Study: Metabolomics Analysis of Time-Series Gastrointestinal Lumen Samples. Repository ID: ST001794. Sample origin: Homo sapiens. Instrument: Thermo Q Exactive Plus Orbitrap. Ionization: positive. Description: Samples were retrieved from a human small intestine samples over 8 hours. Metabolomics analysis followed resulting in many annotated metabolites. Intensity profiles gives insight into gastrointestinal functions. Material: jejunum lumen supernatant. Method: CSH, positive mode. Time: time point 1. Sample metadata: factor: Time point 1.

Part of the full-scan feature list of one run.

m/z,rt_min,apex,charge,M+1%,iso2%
220.052,9.53,1.4e5,-,-,-
366.374,9.53,1.2e5,-,-,-
416.375,9.53,9.2e4,-,-,-
802.815,9.53,8.7e4,-,-,-
198.197,9.53,1.3e5,-,-,-
352.247,9.53,1.3e5,-,-,-
447.906,9.53,1.1e5,-,-,-
786.843,9.53,1.0e5,-,-,-
334.236,9.54,2.0e5,-,-,-
469.330,9.54,1.6e5,-,-,-
321.261,9.54,1.2e5,-,-,-
239.150,9.54,9.7e4,-,-,-
481.255,9.54,9.0e4,-,-,-
198.134,9.54,9.0e4,-,-,-
196.181,9.55,1.7e5,-,-,-
284.911,9.55,1.4e5,-,-,-
302.142,9.55,1.2e5,-,-,-
456.858,9.55,9.6e4,-,-,-
167.035,9.55,9.0e4,-,-,-
130.162,9.56,1.6e5,-,-,-
158.035,9.56,1.3e5,-,-,-
215.106,9.56,1.2e5,-,-,-
257.169,9.56,1.0e5,-,-,-
1166.961,9.56,2.4e5,1,86,24
198.178,9.57,2.9e5,-,-,-
841.806,9.58,3.5e5,1,66,16
770.719,9.58,1.3e5,-,-,-
799.758,9.59,4.8e5,1,49,-
855.821,9.59,2.9e5,1,50,-
775.675,9.59,1.8e5,-,-,-
158.064,9.60,1.0e5,-,-,-
353.267,9.61,8.1e4,-,-,-
180.103,9.62,1.4e5,-,-,-
760.825,9.62,1.1e5,-,-,-
196.220,9.62,1.0e5,-,-,-
228.233,9.62,9.6e4,-,-,-
761.644,9.62,9.2e4,-,-,-
195.186,9.63,1.7e5,-,-,-
339.346,9.63,1.4e5,-,-,-
181.170,9.63,1.2e5,-,-,-
278.249,9.63,8.9e4,-,-,-
394.294,9.63,8.8e4,-,-,-
187.127,9.64,7.7e4,-,-,-
160.015,9.65,1.3e5,-,-,-
177.022,9.65,9.2e4,-,-,-
844.801,9.65,8.6e4,-,-,-
236.168,9.66,1.8e5,-,-,-
412.855,9.66,9.8e4,-,-,-
214.106,9.66,4.8e5,-,-,-
410.858,9.66,1.9e5,-,-,-
561.560,9.66,1.5e5,-,-,-
159.027,9.66,1.3e5,-,-,-
431.240,9.66,1.1e5,-,-,-
666.837,9.67,1.1e5,-,-,-
199.184,9.67,1.1e5,-,-,-
430.245,9.68,3.7e5,-,-,-
158.020,9.68,1.4e5,-,-,-
164.137,9.68,1.1e5,-,-,-
264.930,9.69,9.6e4,-,-,-
157.990,9.69,9.6e4,-,-,-
214.144,9.69,3.7e5,-,-,-
490.872,9.69,1.4e5,-,-,-
158.036,9.69,1.1e5,-,-,-
156.139,9.69,1.1e5,-,-,-
378.299,9.70,1.5e5,-,-,-
350.231,9.70,1.2e5,-,-,-
140.069,9.70,1.1e5,-,-,-
227.956,9.71,1.1e5,-,-,-
186.055,9.71,8.3e4,-,-,-
252.233,9.72,7.9e4,-,-,-
213.229,9.72,1.9e5,-,-,-
214.120,9.73,1.1e5,-,-,-
854.829,9.73,9.5e4,-,-,-
241.223,9.74,1.4e5,-,-,-
422.328,9.74,1.1e5,-,-,-
234.116,9.75,8.2e4,-,-,-
158.020,9.75,1.3e5,-,-,-
657.509,9.75,1.0e5,-,-,-
492.886,9.75,7.7e4,-,-,-
198.236,9.77,8.5e4,-,-,-
626.351,9.78,1.3e5,1,29,-
159.027,9.78,1.1e5,-,-,-
196.181,9.79,1.7e5,-,-,-
220.168,9.79,1.1e5,-,-,-
214.113,9.79,2.2e5,-,-,-
214.065,9.79,1.7e5,-,-,-
448.351,9.79,1.2e5,-,-,-
215.036,9.79,9.9e4,-,-,-
336.252,9.80,3.7e5,-,-,-
399.396,9.80,1.3e5,-,-,-
786.842,9.80,1.1e5,-,-,-
332.221,9.80,1.1e5,-,-,-
336.231,9.80,9.4e4,-,-,-
278.894,9.82,1.1e5,-,-,-
379.918,9.82,1.0e5,-,-,-
214.054,9.84,1.0e5,-,-,-
196.181,9.85,1.8e5,-,-,-
158.065,9.85,9.2e4,-,-,-
159.027,9.85,1.6e5,-,-,-
215.106,9.85,1.1e5,-,-,-
